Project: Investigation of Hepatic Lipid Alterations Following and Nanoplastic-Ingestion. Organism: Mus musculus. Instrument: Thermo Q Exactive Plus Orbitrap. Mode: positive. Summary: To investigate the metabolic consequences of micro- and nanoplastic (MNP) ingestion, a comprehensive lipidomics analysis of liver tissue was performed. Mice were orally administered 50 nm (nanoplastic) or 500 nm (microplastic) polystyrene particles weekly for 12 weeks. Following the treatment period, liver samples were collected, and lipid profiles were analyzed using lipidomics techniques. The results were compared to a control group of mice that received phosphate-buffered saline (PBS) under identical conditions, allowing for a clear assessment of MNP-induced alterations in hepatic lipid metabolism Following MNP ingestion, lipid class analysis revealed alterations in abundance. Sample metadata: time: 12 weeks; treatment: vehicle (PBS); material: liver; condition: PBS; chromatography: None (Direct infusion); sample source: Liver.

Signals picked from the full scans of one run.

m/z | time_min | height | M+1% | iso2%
395.167 | 11.02 | 1.1e5 | - | -
391.136 | 11.02 | 8.7e4 | - | -
397.306 | 11.02 | 8.0e4 | - | -
416.284 | 11.02 | 7.2e4 | - | -
407.255 | 11.03 | 7.2e4 | - | -
383.245 | 11.03 | 5.2e4 | - | -
418.755 | 11.03 | 3.2e4 | - | -
412.254 | 11.05 | 9.2e4 | - | -
386.362 | 11.05 | 8.6e4 | - | -
427.236 | 11.05 | 6.0e4 | - | -
384.383 | 11.05 | 6.0e4 | - | -
383.331 | 11.05 | 3.5e4 | - | -
423.331 | 11.05 | 3.5e4 | - | -
396.259 | 11.05 | 2.6e4 | - | -
430.766 | 11.05 | 2.3e4 | - | -
414.251 | 11.05 | 6.7e4 | - | -
420.771 | 11.05 | 3.3e4 | - | -
391.195 | 11.05 | 2.9e4 | - | -
406.352 | 11.06 | 9.8e4 | - | -
421.760 | 11.06 | 7.2e4 | - | -
402.227 | 11.06 | 5.1e4 | - | -
407.150 | 11.06 | 3.7e4 | - | -
396.324 | 11.06 | 2.5e4 | - | -
384.186 | 11.06 | 2.4e4 | - | -
399.246 | 11.07 | 1.6e5 | - | -
394.352 | 11.07 | 7.5e4 | - | -
386.253 | 11.07 | 7.4e4 | - | -
408.171 | 11.07 | 5.4e4 | - | -
398.326 | 11.07 | 2.8e4 | - | -
391.211 | 11.07 | 2.8e4 | - | -
395.227 | 11.07 | 2.8e4 | - | -
381.239 | 11.07 | 2.6e4 | - | -
427.378 | 11.08 | 1.1e5 | 25 | -
402.321 | 11.08 | 8.2e4 | - | -
390.106 | 11.09 | 1.1e5 | - | -
397.335 | 11.09 | 9.4e4 | - | -
391.341 | 11.09 | 3.4e4 | - | -
423.198 | 11.09 | 3.1e4 | - | -
384.144 | 11.10 | 9.0e4 | - | -
416.337 | 11.10 | 6.2e4 | - | -
422.347 | 11.10 | 2.7e4 | - | -
416.344 | 11.10 | 1.9e4 | - | -
404.263 | 11.11 | 5.3e4 | - | -
394.243 | 11.11 | 3.0e4 | - | -
418.253 | 11.12 | 9.2e4 | - | -
428.285 | 11.12 | 6.5e4 | - | -
389.345 | 11.12 | 5.2e4 | - | -
417.336 | 11.12 | 2.9e4 | - | -
425.265 | 11.12 | 2.6e4 | - | -
387.256 | 11.12 | 2.6e4 | - | -
387.289 | 11.12 | 2.5e4 | - | -
400.305 | 11.12 | 7.9e4 | - | -
422.383 | 11.12 | 2.2e4 | - | -
424.165 | 11.13 | 5.1e4 | - | -
413.237 | 11.13 | 2.6e4 | - | -
402.212 | 11.14 | 6.0e4 | - | -
430.352 | 11.15 | 6.1e4 | - | -
388.333 | 11.15 | 2.2e4 | - | -
382.243 | 11.16 | 9.4e4 | - | -
